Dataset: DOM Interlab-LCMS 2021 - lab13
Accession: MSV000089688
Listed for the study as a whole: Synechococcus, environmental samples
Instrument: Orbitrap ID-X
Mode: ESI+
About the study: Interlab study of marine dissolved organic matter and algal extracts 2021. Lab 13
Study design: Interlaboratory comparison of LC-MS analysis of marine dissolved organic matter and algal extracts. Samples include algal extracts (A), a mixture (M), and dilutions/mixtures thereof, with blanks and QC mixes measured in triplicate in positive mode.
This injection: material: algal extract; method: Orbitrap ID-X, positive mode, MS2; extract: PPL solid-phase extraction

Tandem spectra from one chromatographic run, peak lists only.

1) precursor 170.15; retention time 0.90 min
m/z        Abund
55.99      37
93.15      5
97.06      5
115.09     100
129.08     38
138.12     11
147.11     27
170.26     25
170.29     7
170.32     5

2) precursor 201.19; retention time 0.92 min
m/z        Abund
60.10      4
73.01      5
114.08     7
116.09     15
132.10     100
134.12     8
150.13     62
160.13     17
173.17     12
178.16     23

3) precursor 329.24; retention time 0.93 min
m/z        Abund
99.08      9
191.06     12
209.09     63
219.08     6
227.12     25
237.11     32
247.11     23
255.14     9
265.14     100
283.16     15

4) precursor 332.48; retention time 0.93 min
m/z        Abund
149.21     100
173.54     32
189.11     14
207.07     28
225.10     15
254.13     18
268.16     29
269.13     14
287.16     59
309.21     18

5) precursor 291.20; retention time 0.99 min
m/z        Abund
105.14     21
164.05     27
192.07     31
204.28     21
232.31     100
250.33     45
254.13     70
268.16     54
277.17     14
291.20     30

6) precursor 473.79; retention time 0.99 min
m/z        Abund
73.76      5
77.45      5
85.59      5
97.06      5
173.54     19
173.55     7
200.26     18
409.94     5
410.23     5
473.79     100

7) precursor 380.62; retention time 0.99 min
m/z        Abund
71.16      14
173.54     17
232.31     38
233.31     70
250.33     41
251.34     100
252.34     10
307.16     19
317.16     9
335.19     16

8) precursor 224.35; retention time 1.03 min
m/z        Abund
73.01      10
79.13      8
93.16      26
114.08     100
121.18     10
132.11     50
142.10     35
160.13     58
165.22     16
224.35     42

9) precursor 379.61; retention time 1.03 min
m/z        Abund
71.16      7
105.14     7
173.54     3
204.28     4
232.29     2
232.31     87
233.31     13
250.33     100
251.34     19
379.55     2

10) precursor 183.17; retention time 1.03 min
m/z        Abund
57.00      13
73.01      20
91.04      12
114.08     100
119.09     7
132.11     54
142.10     11
155.14     6
160.13     19
183.29     4

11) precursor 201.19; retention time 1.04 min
m/z        Abund
57.00      4
114.08     11
116.09     42
132.10     100
134.12     5
150.13     19
156.13     4
160.13     29
178.16     8
201.32     4

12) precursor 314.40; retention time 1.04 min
m/z        Abund
97.12      41
136.20     100
137.20     3
149.21     4
164.22     5
179.21     2
268.16     3
291.20     3
296.37     5
314.40     13

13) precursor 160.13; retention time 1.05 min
m/z        Abund
57.00      26
59.11      13
73.01      24
91.04      17
101.16     30
114.08     61
116.09     23
132.10     100
150.13     20
160.27     16

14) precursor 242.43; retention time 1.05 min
m/z        Abund
116.09     23
129.23     8
132.11     100
134.12     10
150.13     54
160.13     52
173.17     9
178.16     72
198.36     11
242.43     62

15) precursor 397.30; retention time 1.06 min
m/z        Abund
173.54     12
211.09     14
215.11     8
237.11     19
239.11     100
257.14     78
295.20     10
333.19     64
351.22     45
356.23     8

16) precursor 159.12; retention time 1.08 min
m/z        Abund
55.99      22
72.15      7
91.04      5
95.04      5
95.18      5
100.17     100
115.09     14
118.08     6
136.08     6
159.27     11

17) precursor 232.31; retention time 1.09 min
m/z        Abund
86.18      23
115.09     45
132.10     41
133.11     64
150.09     98
168.12     100
173.17     35
177.15     90
191.18     30
232.31     34

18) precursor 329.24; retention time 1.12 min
m/z        Abund
99.08      8
209.09     15
227.12     90
237.11     9
250.16     6
255.14     40
265.14     36
283.16     100
284.17     6
306.20     6

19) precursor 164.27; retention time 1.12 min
m/z        Abund
93.15      8
107.18     6
121.21     5
123.18     7
146.24     4
149.23     17
164.23     8
164.26     66
164.27     100
164.31     6

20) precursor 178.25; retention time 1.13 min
m/z        Abund
114.08     8
116.09     14
132.11     38
133.18     32
150.13     9
151.21     21
178.25     100
178.26     34
178.30     20
178.34     6

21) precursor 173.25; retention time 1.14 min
m/z        Abund
73.01      21
86.18      16
90.99      14
91.04      15
114.08     25
132.11     57
150.09     17
150.13     32
173.17     23
173.25     100

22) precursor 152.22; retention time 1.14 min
m/z        Abund
79.13      13
88.09      12
90.60      8
99.61      24
106.17     14
110.17     16
124.20     42
134.23     23
152.22     100
152.26     39

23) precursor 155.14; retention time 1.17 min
m/z        Abund
73.01      89
73.15      4
91.04      83
109.07     18
114.08     100
132.11     59
150.13     3
155.14     7
155.27     50
155.31     8

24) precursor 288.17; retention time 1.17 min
m/z        Abund
181.07     5
191.06     16
209.09     100
227.12     40
237.11     35
247.11     12
255.14     8
265.14     37
283.16     6
288.44     41

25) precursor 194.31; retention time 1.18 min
m/z        Abund
58.12      2
71.01      8
89.04      5
112.08     21
121.21     13
130.11     6
135.18     9
149.21     2
165.24     3
194.31     100

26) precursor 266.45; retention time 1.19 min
m/z        Abund
57.03      5
141.13     6
146.68     5
153.25     9
173.54     5
173.55     6
185.17     11
225.42     8
266.40     12
266.45     100

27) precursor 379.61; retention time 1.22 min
m/z        Abund
71.16      6
105.14     4
173.54     3
204.28     5
232.31     74
233.31     11
250.33     100
251.34     15
322.49     2
379.55     2

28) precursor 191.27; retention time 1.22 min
m/z        Abund
106.07     13
146.23     5
150.09     4
150.10     5
150.18     8
156.20     6
168.12     4
174.23     11
191.27     100
191.31     10

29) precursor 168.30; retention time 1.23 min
m/z        Abund
69.14      11
93.16      2
95.17      3
110.21     38
122.18     2
136.21     2
150.24     7
168.23     12
168.27     3
168.30     100

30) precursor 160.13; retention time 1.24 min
m/z        Abund
57.00      14
60.10      7
73.01      33
91.04      20
114.08     45
116.09     9
132.11     100
150.13     45
155.14     7
160.13     6

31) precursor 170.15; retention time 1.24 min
m/z        Abund
55.99      32
93.15      4
97.06      29
115.09     100
129.08     56
129.10     4
138.12     4
147.11     17
170.26     16
170.29     6

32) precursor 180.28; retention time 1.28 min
m/z        Abund
57.02      5
114.08     12
117.09     4
120.20     10
122.18     12
134.23     10
135.24     7
151.21     4
162.25     14
180.28     100

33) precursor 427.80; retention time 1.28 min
m/z        Abund
71.16      70
85.19      70
101.16     51
111.15     69
129.18     100
147.21     64
173.54     28
173.55     11
241.67     6
269.48     44

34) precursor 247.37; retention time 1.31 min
m/z        Abund
55.11      4
72.15      100
84.13      58
102.16     2
118.20     63
130.18     16
156.26     7
184.28     32
230.33     18
247.37     21

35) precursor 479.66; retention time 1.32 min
m/z        Abund
126.18     28
138.19     100
139.20     50
144.21     15
168.23     31
169.24     18
186.26     43
187.26     25
204.29     85
205.29     54

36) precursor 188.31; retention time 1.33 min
m/z        Abund
55.11      8
57.13      5
69.14      3
83.17      7
84.16      49
112.19     79
124.09     4
130.22     100
170.29     9
188.31     23

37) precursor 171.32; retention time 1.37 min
m/z        Abund
55.11      6
72.12      20
83.17      6
89.16      16
111.20     4
126.09     3
129.23     4
149.12     8
153.29     4
171.32     100

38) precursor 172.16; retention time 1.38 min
m/z        Abund
72.00      19
73.01      8
90.03      17
108.06     33
109.21     7
126.09     40
131.10     35
149.12     100
172.16     10
172.32     20

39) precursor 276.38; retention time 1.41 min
m/z        Abund
84.13      5
96.14      7
98.16      8
126.18     20
138.19     100
144.21     23
168.23     15
186.26     14
254.13     5
276.38     4

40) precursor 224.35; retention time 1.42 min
m/z        Abund
73.01      11
91.04      7
93.16      15
114.08     100
132.11     51
142.10     36
155.14     7
160.13     57
165.22     9
224.35     24

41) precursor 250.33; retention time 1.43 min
m/z        Abund
105.14     32
124.10     8
168.13     7
177.25     6
186.11     8
204.28     36
232.31     100
250.33     29
250.36     8
250.39     20

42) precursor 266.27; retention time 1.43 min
m/z        Abund
120.20     52
149.15     22
165.16     10
173.54     24
176.19     100
225.42     11
238.25     44
266.27     14
266.40     22
266.45     40

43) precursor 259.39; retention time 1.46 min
m/z        Abund
55.11      2
70.13      45
84.13      18
130.18     5
130.22     100
132.10     2
173.54     3
173.55     2
242.34     26
259.39     7

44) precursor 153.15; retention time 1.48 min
m/z        Abund
71.01      16
71.03      9
89.04      16
93.16      10
95.14      8
112.08     20
112.19     23
130.11     13
153.25     100
153.29     8

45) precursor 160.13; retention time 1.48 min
m/z        Abund
57.00      19
60.10      6
73.01      26
91.04      18
114.08     53
116.09     6
132.11     100
150.13     52
160.13     5
160.23     34

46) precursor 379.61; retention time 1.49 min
m/z        Abund
71.16      7
105.14     6
173.54     1
173.55     2
204.28     5
232.29     2
232.31     90
233.31     15
250.33     100
251.34     19

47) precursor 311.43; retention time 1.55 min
m/z        Abund
84.13      37
123.17     22
135.18     29
136.21     86
161.26     47
165.22     96
182.26     100
209.32     21
311.43     21
311.47     39

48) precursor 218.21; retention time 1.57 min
m/z        Abund
55.99      14
97.06      15
105.09     6
115.09     57
133.11     11
136.08     11
149.12     4
177.15     100
195.18     9
218.33     21

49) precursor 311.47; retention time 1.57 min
m/z        Abund
84.13      37
123.17     27
135.18     32
136.21     95
161.26     41
165.22     90
182.26     100
209.32     28
237.35     24
311.47     34

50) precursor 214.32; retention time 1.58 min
m/z        Abund
80.13      27
95.18      17
122.22     51
132.11     68
150.09     30
150.13     50
168.27     68
173.17     100
214.32     60
214.47     15

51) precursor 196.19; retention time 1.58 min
m/z        Abund
73.01      37
90.15      1
91.04      22
109.07     2
114.08     100
132.10     22
155.14     3

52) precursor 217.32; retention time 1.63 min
m/z        Abund
55.99      14
97.06      16
111.15     11
115.09     57
133.11     9
136.08     9
155.22     17
173.25     12
177.15     100
217.32     58

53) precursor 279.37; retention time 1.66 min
m/z        Abund
57.13      2
149.17     19
173.54     2
201.25     1
219.27     45
220.28     2
279.37     100
279.42     5
279.49     2
279.51     2

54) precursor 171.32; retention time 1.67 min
m/z        Abund
55.11      10
72.12      32
83.17      9
89.16      21
115.20     9
126.22     11
131.10     9
149.12     5
153.29     6
171.32     100

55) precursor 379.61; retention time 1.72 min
m/z        Abund
71.16      8
105.14     6
173.54     6
204.28     4
222.31     2
232.29     1
232.31     77
233.31     12
250.33     100
251.34     19

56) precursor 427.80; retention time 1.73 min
m/z        Abund
71.16      57
85.19      68
101.16     65
111.15     70
129.18     100
147.21     56
173.54     22
269.48     37
270.48     10
287.51     10

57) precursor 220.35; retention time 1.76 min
m/z        Abund
58.12      48
112.08     100
113.08     24
119.17     50
130.11     62
140.10     30
158.13     56
163.20     22
178.30     33
181.30     41

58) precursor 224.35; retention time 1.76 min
m/z        Abund
57.00      8
73.01      11
93.16      17
114.08     100
121.18     8
132.11     53
142.10     34
160.13     60
165.22     12
224.35     31

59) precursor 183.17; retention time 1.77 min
m/z        Abund
85.04      100
100.07     12
103.07     18
107.19     11
117.09     33
118.10     62
121.08     19
144.14     14
149.24     12
167.27     12

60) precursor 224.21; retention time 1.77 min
m/z        Abund
57.00      7
73.01      10
93.16      18
114.08     100
121.18     7
132.11     52
142.10     33
160.13     54
165.22     13
224.35     32
